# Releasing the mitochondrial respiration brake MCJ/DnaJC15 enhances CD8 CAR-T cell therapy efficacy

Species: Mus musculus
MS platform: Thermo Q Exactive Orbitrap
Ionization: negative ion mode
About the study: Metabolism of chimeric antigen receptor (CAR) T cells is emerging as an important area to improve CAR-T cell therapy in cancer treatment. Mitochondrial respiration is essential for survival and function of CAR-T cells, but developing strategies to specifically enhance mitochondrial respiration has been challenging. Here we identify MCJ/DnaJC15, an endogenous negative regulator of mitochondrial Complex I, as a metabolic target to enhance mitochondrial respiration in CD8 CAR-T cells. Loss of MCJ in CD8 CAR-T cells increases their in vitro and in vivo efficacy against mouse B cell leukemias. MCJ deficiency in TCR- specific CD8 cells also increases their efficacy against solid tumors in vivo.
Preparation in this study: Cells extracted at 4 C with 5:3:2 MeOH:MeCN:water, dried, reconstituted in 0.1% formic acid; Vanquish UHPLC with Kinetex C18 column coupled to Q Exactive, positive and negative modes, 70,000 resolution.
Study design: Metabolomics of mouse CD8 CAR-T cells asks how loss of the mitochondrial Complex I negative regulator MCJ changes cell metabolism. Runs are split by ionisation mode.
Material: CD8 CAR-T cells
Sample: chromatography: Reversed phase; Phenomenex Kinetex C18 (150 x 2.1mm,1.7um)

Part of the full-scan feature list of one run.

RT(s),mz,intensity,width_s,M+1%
231,200.893,3.9e5,3,-
231,236.916,1.1e5,3,-
231,173.009,1.0e5,7,-
231,527.970,9.9e4,9,-
231,201.893,6.1e4,3,-
231,98.972,4.1e5,4,-
231,180.941,1.4e5,3,-
231,111.009,1.1e5,9,-
231,318.885,1.1e5,3,-
231,240.908,1.1e5,4,-
231,102.976,1.0e5,6,-
231,687.408,7.1e4,8,-
231,726.436,6.9e4,8,46
231,320.881,6.4e4,2,-
231,158.993,5.9e4,3,-
231,122.970,3.4e5,2,-
231,178.945,3.3e5,4,-
231,238.912,1.8e5,3,-
231,278.870,1.6e5,3,-
231,176.949,1.4e5,3,-
231,442.017,8.6e4,6,-
231,481.977,5.6e4,8,-
232,181.010,1.6e5,6,-
232,277.874,1.6e5,4,-
232,482.961,1.6e5,7,-
232,354.852,1.0e5,4,-
232,196.976,8.9e4,9,-
232,274.879,6.8e4,12,-
232,241.075,6.0e4,13,-
232,156.997,5.6e4,6,-
232,199.170,1.3e5,2,-
232,702.399,1.1e5,8,-
232,402.995,9.5e4,7,-
232,184.986,9.2e4,5,-
232,180.946,7.6e4,10,-
232,356.847,6.2e4,4,-
232,352.856,5.7e4,5,-
232,672.388,5.3e4,9,-
232,138.971,5.2e4,8,-
232,155.002,4.1e5,15,-
